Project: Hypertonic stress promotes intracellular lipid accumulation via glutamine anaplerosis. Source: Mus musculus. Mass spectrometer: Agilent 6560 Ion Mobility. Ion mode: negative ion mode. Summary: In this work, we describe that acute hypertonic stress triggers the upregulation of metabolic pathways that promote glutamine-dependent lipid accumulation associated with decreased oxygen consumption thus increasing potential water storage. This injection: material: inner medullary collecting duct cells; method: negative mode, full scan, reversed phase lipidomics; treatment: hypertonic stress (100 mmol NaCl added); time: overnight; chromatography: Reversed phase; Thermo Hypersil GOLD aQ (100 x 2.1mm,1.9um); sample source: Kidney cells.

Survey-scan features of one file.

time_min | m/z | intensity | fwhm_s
11.12 | 537.4884 | 4.6e4 | 12
11.12 | 607.5634 | 4.4e4 | 11
11.12 | 595.5288 | 3.3e4 | 12
11.14 | 1175.7759 | 2.0e5 | 6
11.14 | 848.5455 | 1.5e5 | 17
11.14 | 760.4963 | 9.8e4 | 10
11.14 | 635.5618 | 5.8e4 | 10
11.14 | 762.5058 | 4.0e4 | 8
11.14 | 1238.7708 | 3.4e4 | 7
11.14 | 757.4991 | 2.9e4 | 9
11.16 | 745.5033 | 4.3e6 | 7
11.16 | 821.5340 | 4.2e5 | 8
11.16 | 769.5030 | 3.8e5 | 7
11.16 | 719.4876 | 3.1e5 | 8
11.16 | 722.4979 | 2.6e5 | 8
11.16 | 881.5186 | 2.0e5 | 6
11.16 | 845.5339 | 1.2e5 | 9
11.16 | 819.5170 | 6.8e4 | 9
11.16 | 173.0456 | 5.8e4 | 12
11.16 | 738.5081 | 4.8e4 | 7
11.16 | 325.1849 | 4.7e4 | 10
11.16 | 311.1691 | 4.4e4 | 10
11.17 | 795.5188 | 5.4e5 | 8
11.17 | 531.3506 | 1.9e5 | 8
11.17 | 783.5231 | 6.6e4 | 8
11.17 | 113.0608 | 6.2e4 | 10
11.17 | 776.5446 | 4.4e4 | 7
11.17 | 530.3536 | 4.3e4 | 8
11.17 | 185.0282 | 3.9e4 | 10
11.17 | 764.5234 | 3.8e4 | 8
11.17 | 718.4787 | 3.1e4 | 8
11.17 | 421.1896 | 2.8e4 | 9
11.19 | 797.5323 | 2.9e5 | 7
11.19 | 505.3513 | 1.4e5 | 9
11.19 | 847.5473 | 6.1e4 | 8
11.19 | 782.5336 | 5.5e4 | 7
11.19 | 710.4765 | 5.0e4 | 7
11.19 | 504.3547 | 3.8e4 | 9
11.19 | 833.5218 | 3.6e4 | 8
11.19 | 693.5981 | 2.8e4 | 11
11.21 | 771.5189 | 1.2e6 | 8
11.21 | 798.5318 | 3.2e5 | 9
11.21 | 112.9855 | 2.0e5 | 18
11.21 | 831.5028 | 1.9e5 | 6
11.21 | 731.4871 | 8.7e4 | 6
11.21 | 473.2823 | 7.2e4 | 17
11.21 | 874.5611 | 4.8e4 | 9
11.21 | 479.3521 | 3.6e4 | 10
11.21 | 765.4859 | 3.3e4 | 5
11.21 | 785.5387 | 3.0e4 | 8
11.22 | 907.5340 | 1.6e5 | 8
11.22 | 551.5038 | 4.2e4 | 12
11.24 | 719.5336 | 2.1e5 | 10
11.26 | 165.0194 | 4.6e4 | 7
11.32 | 1354.7835 | 6.0e4 | 8
11.36 | 745.5505 | 8.3e5 | 9
11.37 | 867.5394 | 2.7e4 | 11
11.44 | 748.5142 | 1.1e6 | 9
11.44 | 736.4923 | 2.1e5 | 9
11.45 | 778.5142 | 2.2e5 | 8
11.47 | 857.5189 | 6.4e5 | 8
11.47 | 807.5024 | 1.2e5 | 17
11.47 | 821.5336 | 6.6e4 | 18
11.47 | 742.5470 | 6.5e4 | 8
11.49 | 824.5447 | 2.7e5 | 22
11.50 | 718.4812 | 5.5e4 | 8
11.54 | 774.5296 | 1.6e6 | 20
11.55 | 549.5250 | 1.1e5 | 29
11.57 | 883.5347 | 1.1e6 | 10
11.59 | 833.5184 | 2.9e5 | 22
11.59 | 744.4972 | 4.6e4 | 10
11.59 | 808.5466 | 4.0e4 | 10
11.62 | 797.5337 | 1.5e5 | 23
11.62 | 686.4766 | 1.3e5 | 9
11.62 | 365.3426 | 4.5e4 | 8
11.65 | 719.4884 | 1.4e5 | 9
11.65 | 842.5183 | 2.6e4 | 11
11.67 | 760.4943 | 1.6e5 | 7
11.70 | 754.5024 | 7.4e4 | 9
11.72 | 745.5034 | 1.8e6 | 9
11.72 | 762.5098 | 1.1e5 | 10
11.72 | 813.4899 | 3.0e4 | 10
11.72 | 795.5180 | 2.9e4 | 11
11.75 | 786.5109 | 6.0e4 | 9
11.75 | 847.5486 | 2.9e4 | 17
11.77 | 736.5095 | 6.7e4 | 8
11.77 | 780.5191 | 4.3e4 | 13
11.77 | 845.5190 | 2.7e4 | 9
11.79 | 823.5489 | 5.3e4 | 20
11.85 | 733.5501 | 3.5e5 | 9
11.87 | 694.4816 | 1.4e5 | 8
11.87 | 838.5620 | 2.6e4 | 13
11.89 | 771.5188 | 7.5e5 | 9
11.89 | 732.4848 | 9.3e4 | 25
11.90 | 747.5182 | 4.6e5 | 18
11.90 | 579.5355 | 5.6e4 | 25
11.95 | 828.5631 | 1.4e6 | 8
11.95 | 850.5609 | 1.1e6 | 8
11.95 | 708.5184 | 6.0e4 | 10
11.95 | 871.5352 | 4.8e4 | 14
11.95 | 896.5508 | 2.6e4 | 7
11.97 | 784.5475 | 6.2e4 | 10
11.99 | 1063.6886 | 3.5e4 | 7
12.00 | 1109.6945 | 6.9e4 | 8
12.02 | 876.5763 | 4.9e5 | 10
12.02 | 696.4969 | 2.7e4 | 9
12.04 | 773.5344 | 1.6e6 | 17
12.04 | 762.5135 | 5.7e5 | 8
12.04 | 736.4927 | 3.0e5 | 7
12.04 | 843.5391 | 1.8e5 | 8
12.04 | 554.4791 | 1.1e5 | 7
12.05 | 758.5007 | 8.0e4 | 31
12.07 | 847.5352 | 3.0e4 | 15
12.09 | 800.5462 | 5.8e5 | 34
12.09 | 869.5551 | 4.8e5 | 9
12.10 | 788.5317 | 3.6e5 | 10
12.10 | 580.4953 | 2.3e5 | 8
12.12 | 909.5495 | 1.3e5 | 9
12.12 | 808.5417 | 1.0e5 | 12
12.12 | 1515.0848 | 5.8e4 | 7
12.14 | 740.5471 | 6.2e6 | 8
12.14 | 720.4979 | 7.8e5 | 8
12.14 | 739.5398 | 3.5e5 | 8
12.14 | 1482.0978 | 1.4e5 | 6
12.14 | 1462.0499 | 3.6e4 | 7
12.15 | 767.5011 | 4.2e4 | 8
12.17 | 712.4923 | 8.1e4 | 18
12.18 | 746.5132 | 2.9e5 | 9
12.18 | 661.5201 | 5.7e4 | 7
12.20 | 734.5343 | 1.6e5 | 19
12.20 | 759.5168 | 9.5e4 | 9
12.20 | 473.4000 | 4.3e4 | 7
12.20 | 793.5178 | 4.2e4 | 9
12.22 | 814.5594 | 4.1e4 | 17
12.22 | 822.5643 | 3.0e4 | 11
12.23 | 859.5350 | 1.7e6 | 7
12.23 | 810.5654 | 2.4e5 | 9
12.23 | 927.5222 | 3.3e4 | 8
12.23 | 732.5029 | 3.1e4 | 6
12.25 | 760.5478 | 1.6e5 | 11
12.27 | 836.5804 | 1.2e5 | 9
12.27 | 819.5368 | 4.7e4 | 13
12.28 | 826.5612 | 2.5e6 | 7
12.28 | 723.5156 | 4.6e4 | 9
12.28 | 818.5185 | 3.9e4 | 7
12.28 | 894.5477 | 3.7e4 | 8
12.28 | 1608.1189 | 2.7e4 | 6
12.30 | 750.5302 | 2.6e6 | 7
12.30 | 852.5768 | 9.6e5 | 10
12.30 | 1532.0919 | 5.7e4 | 6
12.30 | 1456.0625 | 3.0e4 | 5
12.30 | 1591.0827 | 2.9e4 | 7
12.32 | 1482.0789 | 1.0e5 | 4
12.32 | 1558.1057 | 9.6e4 | 6
12.33 | 878.5913 | 1.1e5 | 10
12.33 | 844.5333 | 7.2e4 | 8
12.33 | 1584.1201 | 5.1e4 | 7
12.33 | 663.5356 | 3.6e4 | 7
12.35 | 776.5457 | 7.3e6 | 10
12.35 | 1508.0915 | 1.9e5 | 7
12.35 | 1470.0559 | 4.7e4 | 7
12.35 | 1454.0989 | 4.6e4 | 7
12.35 | 1529.1249 | 3.7e4 | 7
12.35 | 708.4980 | 3.6e4 | 8
12.37 | 738.5088 | 8.5e5 | 8
12.37 | 799.5499 | 4.5e5 | 22
12.37 | 1479.1108 | 3.2e5 | 8
12.37 | 1441.0739 | 4.6e4 | 6
12.37 | 1555.1400 | 3.3e4 | 7
12.38 | 747.5666 | 7.0e6 | 9
12.38 | 687.5447 | 1.2e5 | 9
12.38 | 825.5665 | 7.9e4 | 14
12.38 | 815.5543 | 6.9e4 | 10
12.38 | 809.5183 | 6.8e4 | 8
12.40 | 911.5652 | 2.3e5 | 9
12.40 | 1450.1302 | 1.8e5 | 7
12.40 | 1497.0677 | 3.4e4 | 20
12.42 | 1588.1155 | 1.6e5 | 7
12.42 | 834.5642 | 1.4e5 | 10
12.42 | 1505.1237 | 1.4e5 | 7
12.42 | 1617.0940 | 9.5e4 | 11
12.42 | 1467.0890 | 4.2e4 | 8
12.43 | 885.5507 | 8.9e6 | 8
12.43 | 764.5243 | 8.2e5 | 11
12.43 | 1485.1998 | 6.7e4 | 6
12.43 | 787.5526 | 5.2e4 | 17
12.43 | 1514.1812 | 4.2e4 | 11
12.43 | 1623.1854 | 4.1e4 | 7
12.43 | 810.5801 | 3.3e4 | 4
12.43 | 953.5369 | 3.1e4 | 9
12.43 | 1538.1071 | 2.6e4 | 14
12.45 | 782.6386 | 1.4e6 | 8
12.45 | 1643.1093 | 8.2e4 | 8
12.45 | 781.6317 | 6.1e4 | 9
12.45 | 1540.1955 | 3.8e4 | 9
12.47 | 835.5357 | 1.2e6 | 9
12.47 | 1449.0787 | 7.0e4 | 7
12.48 | 744.5630 | 2.5e5 | 8
12.48 | 860.5760 | 5.0e4 | 9
12.48 | 1633.0681 | 4.2e4 | 6
12.48 | 1484.1496 | 3.1e4 | 6
12.48 | 698.5571 | 2.7e4 | 9
12.50 | 746.5136 | 3.4e6 | 7
12.50 | 1494.0331 | 3.6e4 | 6
12.50 | 814.5016 | 2.9e4 | 9
12.52 | 1478.0580 | 1.3e5 | 7
12.52 | 1504.0737 | 1.2e5 | 9
12.52 | 1619.1050 | 5.7e4 | 18
12.52 | 1496.0619 | 3.8e4 | 17
12.52 | 1446.0542 | 3.7e4 | 13
12.52 | 824.5801 | 2.9e4 | 11
12.53 | 716.5184 | 1.2e5 | 18
12.53 | 1593.0946 | 6.1e4 | 10
12.55 | 861.5506 | 1.7e6 | 13
12.55 | 772.5292 | 8.9e5 | 9
12.55 | 1534.1052 | 2.0e5 | 10
12.55 | 1530.0890 | 3.7e4 | 9
12.57 | 747.5194 | 2.7e6 | 10
12.57 | 568.4947 | 1.9e5 | 8
12.57 | 1620.1175 | 4.8e4 | 14
12.58 | 802.5610 | 5.1e6 | 18
12.58 | 688.4926 | 3.1e5 | 18
12.58 | 1560.1199 | 1.1e5 | 11
12.58 | 870.5481 | 5.8e4 | 20
12.60 | 1506.0899 | 9.6e4 | 11
12.60 | 784.5430 | 5.0e4 | 11
12.60 | 814.5619 | 3.8e4 | 12
12.60 | 1568.1182 | 3.1e4 | 13
12.63 | 836.5817 | 9.2e5 | 14
12.63 | 1586.1331 | 3.7e4 | 13
12.63 | 677.5516 | 3.6e4 | 8
12.65 | 714.5084 | 6.1e5 | 19
12.65 | 1532.1014 | 4.9e4 | 13
12.67 | 696.4976 | 3.2e5 | 7
12.67 | 863.5937 | 2.5e5 | 9
12.67 | 840.5783 | 3.4e4 | 16
12.68 | 773.5350 | 8.3e5 | 16
12.68 | 774.5425 | 7.0e5 | 10
12.70 | 873.5506 | 2.7e5 | 8
12.72 | 828.5771 | 1.2e6 | 13
12.73 | 760.5287 | 8.2e5 | 30
12.73 | 897.5802 | 3.0e4 | 9
12.75 | 845.5525 | 7.0e4 | 19
12.75 | 911.5659 | 4.6e4 | 8
12.77 | 810.5642 | 8.7e5 | 7
12.82 | 1514.1166 | 4.0e4 | 12
12.82 | 1563.1618 | 3.1e4 | 7
12.83 | 752.5296 | 5.0e4 | 14
12.85 | 797.6056 | 8.1e6 | 10
12.85 | 722.5142 | 6.5e6 | 8
12.85 | 1475.1182 | 4.0e5 | 7
12.85 | 1550.2091 | 2.4e5 | 7
12.85 | 1446.0327 | 1.3e5 | 6
12.85 | 1472.0481 | 1.1e5 | 7
12.85 | 737.5830 | 6.3e4 | 9
12.86 | 748.5299 | 2.7e6 | 12
12.86 | 796.5987 | 4.2e5 | 11
12.86 | 1501.1333 | 1.6e5 | 9
12.86 | 1555.1631 | 4.7e4 | 12
12.86 | 1498.0653 | 3.7e4 | 9
12.86 | 1581.1706 | 3.3e4 | 19
12.86 | 1549.1984 | 3.0e4 | 8
12.88 | 709.5520 | 3.4e5 | 7
12.88 | 775.5485 | 3.2e5 | 21
12.88 | 734.5343 | 1.4e5 | 11
12.88 | 865.5936 | 7.4e4 | 9
12.88 | 1640.1654 | 3.3e4 | 10
12.88 | 1513.1246 | 3.2e4 | 13
12.90 | 1611.0866 | 2.6e4 | 11
12.92 | 801.5658 | 3.5e5 | 15
12.92 | 702.5084 | 4.4e4 | 8
12.92 | 1504.1420 | 3.9e4 | 17
12.92 | 849.5526 | 3.9e4 | 9
12.93 | 861.5504 | 1.8e6 | 8
12.93 | 790.5565 | 5.7e5 | 12
12.93 | 878.5912 | 2.4e5 | 9
12.93 | 663.5725 | 5.2e4 | 7
12.93 | 1614.1487 | 4.9e4 | 7
12.93 | 1543.1452 | 3.9e4 | 10
12.93 | 1425.0947 | 2.8e4 | 8
12.95 | 672.4978 | 6.0e5 | 9
12.95 | 871.5702 | 1.5e5 | 9
12.95 | 1516.1101 | 3.7e4 | 10
12.95 | 1591.1977 | 3.6e4 | 9
12.95 | 904.6061 | 2.8e4 | 11
12.96 | 816.5761 | 3.2e5 | 14
12.96 | 786.5350 | 2.8e5 | 31
12.96 | 1565.1822 | 4.3e4 | 8
12.98 | 750.5442 | 1.3e6 | 11
12.98 | 728.5250 | 6.5e4 | 19
12.98 | 1544.1441 | 4.4e4 | 14
13.00 | 812.5815 | 2.2e6 | 9
13.00 | 838.5972 | 1.9e6 | 10
13.00 | 724.5286 | 1.2e6 | 8
13.00 | 864.6116 | 3.3e5 | 9
13.00 | 795.5303 | 7.6e4 | 7
13.00 | 1518.1207 | 5.5e4 | 9
13.00 | 1492.1054 | 4.0e4 | 8
13.00 | 1606.1720 | 3.3e4 | 7
13.00 | 906.5862 | 3.0e4 | 10
13.01 | 821.5517 | 9.9e4 | 13
13.01 | 591.5720 | 6.3e4 | 26
13.01 | 648.4972 | 3.0e4 | 7
13.03 | 1466.0911 | 2.7e4 | 20
13.05 | 582.5109 | 2.5e6 | 7
13.05 | 736.5500 | 9.7e5 | 10
13.05 | 913.5807 | 2.6e5 | 10
13.05 | 786.5586 | 2.0e5 | 14
13.05 | 1530.1429 | 3.6e4 | 10
13.05 | 1442.0897 | 2.8e4 | 11
13.06 | 674.5119 | 2.4e5 | 9
13.06 | 536.5050 | 1.7e5 | 7
13.06 | 847.5698 | 1.1e5 | 12
13.06 | 827.5824 | 5.6e4 | 21
13.06 | 572.4816 | 3.9e4 | 7
13.06 | 165.0193 | 3.4e4 | 22
13.06 | 1557.1602 | 2.6e4 | 11
13.08 | 599.5006 | 5.5e4 | 8
13.08 | 1546.1393 | 2.9e4 | 19
13.10 | 608.5264 | 3.0e4 | 11
13.10 | 1579.1142 | 2.8e4 | 9
13.11 | 887.5660 | 6.1e6 | 8
13.11 | 698.5131 | 3.8e5 | 17
13.11 | 740.5238 | 3.7e5 | 9
13.11 | 1671.1393 | 2.8e4 | 7
13.13 | 700.5271 | 1.7e5 | 15
13.13 | 1605.1295 | 9.3e4 | 9
13.13 | 710.5133 | 9.3e4 | 8
13.13 | 955.5521 | 6.9e4 | 9
13.13 | 1631.1412 | 2.6e4 | 10
13.16 | 874.5848 | 2.6e4 | 23
13.18 | 581.5263 | 6.2e4 | 12
13.18 | 621.5824 | 5.7e4 | 13
13.18 | 835.5906 | 2.6e4 | 8
13.20 | 701.5289 | 8.6e4 | 14
13.20 | 1410.8458 | 7.2e4 | 6
13.20 | 666.5096 | 3.0e4 | 23
13.21 | 875.5663 | 1.1e5 | 7
13.21 | 1436.8611 | 3.0e4 | 8
13.23 | 762.5657 | 3.7e6 | 15
13.23 | 854.5922 | 1.3e6 | 7
13.23 | 880.6070 | 3.7e5 | 7
13.23 | 792.5551 | 2.5e5 | 8
13.23 | 1480.1273 | 6.3e4 | 13
13.23 | 842.5924 | 5.5e4 | 17
13.23 | 1572.1536 | 4.6e4 | 7
13.23 | 1506.1416 | 3.9e4 | 8
13.23 | 826.5945 | 3.8e4 | 10
13.25 | 788.5815 | 1.1e6 | 10
13.25 | 733.5469 | 1.9e5 | 7
13.25 | 1484.1040 | 1.3e5 | 6
13.25 | 1510.1184 | 5.3e4 | 7
13.25 | 834.5281 | 5.3e4 | 6
13.25 | 800.5772 | 4.2e4 | 7
13.25 | 1576.1376 | 4.2e4 | 6
13.25 | 1598.1653 | 3.0e4 | 9
13.26 | 766.5398 | 4.6e6 | 6
13.26 | 759.5630 | 7.0e4 | 8
13.26 | 837.5520 | 6.4e4 | 6
13.26 | 1534.0926 | 6.2e4 | 5
13.28 | 778.5618 | 1.1e6 | 7
13.28 | 1526.1172 | 3.0e5 | 5
13.28 | 1522.1408 | 1.9e5 | 6
13.28 | 1548.1546 | 9.5e4 | 7
13.28 | 901.5817 | 5.5e4 | 9
13.28 | 1614.1665 | 5.3e4 | 6
13.28 | 1552.1316 | 5.3e4 | 8
13.28 | 1500.1002 | 3.6e4 | 6
13.28 | 1496.1213 | 3.3e4 | 6
13.28 | 886.6069 | 2.7e4 | 7
13.30 | 1538.1367 | 1.3e5 | 8
13.35 | 863.5672 | 1.0e6 | 10
13.35 | 1564.1548 | 7.0e5 | 10
13.35 | 1623.1422 | 6.9e4 | 10
13.36 | 804.5780 | 1.3e7 | 13
13.36 | 1476.1009 | 2.0e5 | 7
13.38 | 716.5249 | 1.8e6 | 8
13.38 | 774.5453 | 4.7e5 | 7
13.38 | 872.5637 | 8.5e4 | 15
13.38 | 584.5262 | 5.0e4 | 7
13.38 | 1534.1211 | 4.2e4 | 7
13.40 | 1590.1694 | 5.0e5 | 9
13.40 | 1502.1159 | 2.2e5 | 8
13.41 | 775.5509 | 5.4e5 | 9
13.41 | 1649.1564 | 4.9e4 | 8
13.41 | 686.5130 | 4.7e4 | 8
13.43 | 830.5925 | 6.5e6 | 9
13.43 | 742.5401 | 1.7e6 | 8
13.43 | 775.5918 | 3.5e5 | 7
13.43 | 1616.1824 | 1.6e5 | 7
13.43 | 1529.1333 | 8.7e4 | 7
13.43 | 664.5132 | 5.7e4 | 9
13.43 | 1561.1551 | 3.0e4 | 8
13.45 | 1536.1395 | 6.6e4 | 9
13.45 | 898.5786 | 5.9e4 | 23
13.46 | 1327.0769 | 8.0e4 | 9
13.46 | 801.6082 | 6.7e4 | 7
13.46 | 1326.0710 | 2.9e4 | 9
13.48 | 1356.1030 | 4.7e5 | 9
13.50 | 1382.1187 | 5.8e5 | 8
